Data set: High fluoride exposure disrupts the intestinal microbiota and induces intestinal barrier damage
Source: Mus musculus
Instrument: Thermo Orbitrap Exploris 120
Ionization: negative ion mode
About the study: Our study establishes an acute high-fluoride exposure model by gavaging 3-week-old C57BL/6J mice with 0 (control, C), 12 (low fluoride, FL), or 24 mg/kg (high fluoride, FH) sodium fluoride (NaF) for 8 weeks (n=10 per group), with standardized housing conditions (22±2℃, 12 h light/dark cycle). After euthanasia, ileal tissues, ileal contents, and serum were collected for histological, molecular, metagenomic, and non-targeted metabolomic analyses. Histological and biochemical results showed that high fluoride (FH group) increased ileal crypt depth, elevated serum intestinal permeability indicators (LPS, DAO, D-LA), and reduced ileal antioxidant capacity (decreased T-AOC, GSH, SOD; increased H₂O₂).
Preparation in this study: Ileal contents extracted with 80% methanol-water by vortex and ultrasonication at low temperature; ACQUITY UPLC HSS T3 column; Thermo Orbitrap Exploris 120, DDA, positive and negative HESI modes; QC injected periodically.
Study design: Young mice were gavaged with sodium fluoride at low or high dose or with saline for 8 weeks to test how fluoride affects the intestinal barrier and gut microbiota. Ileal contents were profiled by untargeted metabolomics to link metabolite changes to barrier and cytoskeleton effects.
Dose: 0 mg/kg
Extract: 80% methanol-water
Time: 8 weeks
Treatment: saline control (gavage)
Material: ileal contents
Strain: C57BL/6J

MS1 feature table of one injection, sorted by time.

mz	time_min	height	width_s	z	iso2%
75.0086	2.35	1.3e6	6	-	-
88.9878	2.35	1.1e6	1	-	-
88.9879	2.40	1.2e6	3	-	-
198.9360	2.40	7.4e5	63	-	-
336.8580	2.42	5.4e5	49	-	-
246.0978	2.45	1.5e6	9	1	-
88.9879	2.45	1.1e6	2	-	-
214.8796	2.45	1.0e6	49	-	-
180.8993	2.46	4.5e5	57	-	-
382.0995	2.51	1.4e6	11	1	-
88.9879	2.52	1.2e6	5	-	-
89.0243	2.54	3.1e6	2	-	-
88.9879	2.56	1.2e6	2	-	-
232.1186	2.58	1.6e6	10	1	-
88.9879	2.58	1.1e6	1	-	-
205.8393	2.66	8.4e5	46	-	-
244.1297	2.66	4.6e5	7	1	-
207.8364	2.67	7.5e5	47	-	-
89.0242	2.67	3.2e6	3	-	-
89.0242	2.71	3.3e6	5	-	-
88.9879	2.71	1.1e6	3	-	-
206.0454	2.72	9.4e5	7	-	-
197.8076	2.75	2.3e6	38	-	-
195.8105	2.75	1.9e6	32	-	-
199.8046	2.75	1.1e6	34	-	-
235.9256	2.77	1.5e6	72	-	-
75.0086	2.77	1.4e6	27	-	-
224.8657	2.77	1.2e6	61	-	-
89.0242	2.78	3.3e6	2	-	-
259.1295	2.78	5.4e5	5	1	4
194.0455	2.80	1.0e6	6	-	-
89.0242	2.83	3.3e6	3	-	-
187.0609	2.85	6.3e5	4	1	-
184.0612	2.85	8.5e5	4	1	-
342.1661	2.88	5.2e5	3	1	-
244.1298	2.89	1.2e6	3	1	-
229.1553	2.90	6.6e5	3	1	-
217.9947	2.96	9.7e5	8	-	-
344.1454	2.98	1.2e6	3	1	-
310.1290	2.98	8.8e5	2	1	-
279.0841	2.98	2.3e6	2	1	6
310.0861	2.99	8.4e5	3	1	6
117.0555	3.00	1.2e6	3	1	-
615.2624	3.00	1.2e6	2	1	7
525.1875	3.00	9.3e5	3	2	-
330.1665	3.01	5.6e5	2	1	-
316.1508	3.02	2.7e6	3	1	2
251.1033	3.02	4.7e5	2	1	-
176.0384	3.03	2.3e6	3	-	-
272.1611	3.03	7.5e5	2	1	-
120.0122	3.03	1.1e6	3	-	-
216.0874	3.04	1.9e6	2	1	-
360.1767	3.06	4.5e5	2	1	-
481.1932	3.06	5.2e5	2	1	7
229.1553	3.08	1.5e6	2	1	-
89.0242	3.08	3.2e6	17	-	-
308.0803	3.08	8.6e5	5	1	-
359.0538	3.08	4.8e5	1	-	-
447.1540	3.08	4.5e5	2	1	-
189.0764	3.09	3.6e6	2	1	-
129.0191	3.09	6.4e5	43	-	-
281.1114	3.09	5.7e5	2	-	-
322.1247	3.09	4.8e5	2	-	-
316.1507	3.09	2.0e6	2	1	-
349.0119	3.09	1.1e6	4	-	-
387.1773	3.09	9.7e5	2	1	-
246.9913	3.09	8.5e5	8	-	-
341.1719	3.09	8.3e5	2	1	-
517.1383	3.09	6.4e5	2	1	-
187.0609	3.09	6.1e5	3	-	-
278.0698	3.09	5.7e5	4	-	-
545.2611	3.10	1.4e6	2	1	-
261.0069	3.10	1.3e6	5	-	-
202.1081	3.10	1.2e6	2	1	-
427.1059	3.10	8.6e5	3	-	-
128.0350	3.10	8.0e5	3	-	-
241.1189	3.10	6.0e5	2	1	23
238.0751	3.10	5.4e5	4	-	-
749.3519	3.10	5.3e5	2	1	-
611.2614	3.11	2.9e6	2	1	9
665.1804	3.11	2.6e6	3	1	18
239.0588	3.11	1.4e6	2	1	24
249.0875	3.11	1.0e6	2	1	-
96.9599	3.11	6.5e5	33	-	-
732.2864	3.11	5.3e5	2	1	-
429.1535	3.11	1.9e6	3	1	-
507.0963	3.11	1.2e6	3	1	10
335.1343	3.11	1.1e6	3	1	-
869.2669	3.11	5.9e5	2	1	-
710.1781	3.11	5.7e5	2	1	-
75.0086	3.11	1.4e6	6	-	-
271.0695	3.11	1.1e6	3	1	-
233.1026	3.11	6.9e5	3	-	-
868.2625	3.11	4.7e5	2	-	-
344.1454	3.12	7.4e5	2	1	-
456.2091	3.12	5.0e5	2	1	-
497.0677	3.12	5.0e5	3	1	33
293.0776	3.12	2.2e6	2	1	6
175.0972	3.12	6.1e5	3	-	-
324.0224	3.13	2.2e6	2	1	9
402.1216	3.13	1.4e6	2	1	32
376.1176	3.13	6.7e5	2	1	-
313.0523	3.13	5.6e5	2	1	-
288.1559	3.13	5.3e5	2	-	-
358.1608	3.13	4.6e5	2	1	-
276.0541	3.13	1.7e6	3	1	-
235.1084	3.13	6.6e5	2	1	-
502.0464	3.13	4.9e5	2	1	35
181.0503	3.14	3.8e6	2	1	-
265.1188	3.14	8.8e5	2	1	-
345.0753	3.14	2.2e6	2	1	4
263.0589	3.14	8.5e5	4	1	-
343.9622	3.14	7.5e5	2	1	30
188.9859	3.15	6.4e5	7	-	-
499.0874	3.15	4.6e5	2	1	15
361.1428	3.16	5.8e5	2	1	-
89.0243	3.16	3.1e6	4	-	-
423.1511	3.16	1.5e6	2	1	-
274.0385	3.16	9.6e5	3	1	-
401.2172	3.16	4.6e5	2	1	-
322.1249	3.17	1.0e6	3	1	-
359.1271	3.17	9.0e5	2	1	-
281.0805	3.17	5.7e5	2	-	-
241.1189	3.17	1.9e6	2	1	-
491.1334	3.17	1.9e6	2	1	4
128.0350	3.17	1.8e6	2	1	-
281.1114	3.17	9.9e5	3	1	-
541.2478	3.17	6.7e5	2	1	-
295.1060	3.17	6.6e5	2	1	37
308.1163	3.17	5.6e5	3	1	-
357.0955	3.17	4.6e5	2	-	-
87.0086	3.18	1.6e6	7	-	-
383.0908	3.18	1.5e6	2	1	-
359.0538	3.18	1.1e6	2	1	-
573.1849	3.18	7.8e5	2	1	12
187.0608	3.18	6.6e5	2	-	-
572.1776	3.18	5.1e5	2	-	-
270.0074	3.18	4.5e5	5	-	-
627.3099	3.18	4.5e5	2	1	-
337.1498	3.18	9.2e5	2	1	-
293.1138	3.18	7.0e5	2	1	-
524.1482	3.18	5.6e5	2	1	-
239.0359	3.19	8.5e5	8	-	-
284.1610	3.20	1.3e6	2	1	-
222.0768	3.20	9.2e5	2	1	-
307.0850	3.21	1.4e6	3	1	6
316.1507	3.21	1.3e6	2	1	-
190.9281	3.21	8.7e5	27	-	-
158.0819	3.21	1.1e6	3	1	-
229.1553	3.21	8.3e5	2	1	-
162.8388	3.21	6.0e5	5	-	-
234.0801	3.21	6.7e5	3	1	-
325.0064	3.21	6.2e5	2	1	-
228.0873	3.21	5.0e5	4	-	-
287.1243	3.22	1.5e6	2	1	-
486.2197	3.22	5.6e5	2	1	-
235.9257	3.22	9.3e5	29	-	-
413.2032	3.22	5.8e5	2	1	-
248.0594	3.23	1.3e6	2	1	4
427.0811	3.23	1.1e6	3	1	-
350.8950	3.23	5.2e5	3	-	-
315.9264	3.23	5.1e5	3	1	-
265.0747	3.23	4.7e5	3	-	-
702.3306	3.23	2.6e6	3	1	8
284.0263	3.23	1.6e6	7	1	9
319.0962	3.23	1.4e6	2	1	-
269.1501	3.23	9.1e5	5	1	-
142.0507	3.23	7.0e5	3	1	-
148.0435	3.23	6.6e5	3	-	-
352.8919	3.23	5.3e5	3	1	31
389.1460	3.24	4.8e5	2	1	-
253.0496	3.24	5.1e5	3	-	-
342.1662	3.25	2.0e6	2	1	-
188.0350	3.25	1.1e6	3	1	-
317.1249	3.25	4.7e5	2	1	-
181.0503	3.25	4.5e5	2	-	-
160.8417	3.26	6.0e5	5	-	-
369.1771	3.27	3.7e6	2	1	3
158.0819	3.27	8.2e5	2	1	-
341.1821	3.28	1.2e6	3	1	-
428.2143	3.28	8.3e5	2	1	-
87.0086	3.28	1.5e6	3	-	-
260.1498	3.29	3.1e6	2	1	-
600.2624	3.29	2.0e6	2	1	6
315.0955	3.29	8.3e5	2	1	-
323.1453	3.29	6.6e5	2	1	-
356.1089	3.29	6.0e5	2	1	-
393.0382	3.29	5.3e5	2	1	-
329.0904	3.29	4.8e5	2	1	33
128.0350	3.29	8.6e5	3	-	-
275.1033	3.29	8.0e5	2	1	-
189.1128	3.29	7.8e5	2	1	-
522.2086	3.29	5.1e5	2	1	-
249.0334	3.30	7.7e5	2	1	-
277.0858	3.30	6.0e5	2	1	-
290.1141	3.30	4.8e5	2	1	-
350.1355	3.30	4.6e5	2	1	-
387.1219	3.30	6.7e5	3	1	-
425.1414	3.30	4.8e5	2	1	-
295.0962	3.31	6.3e5	3	-	-
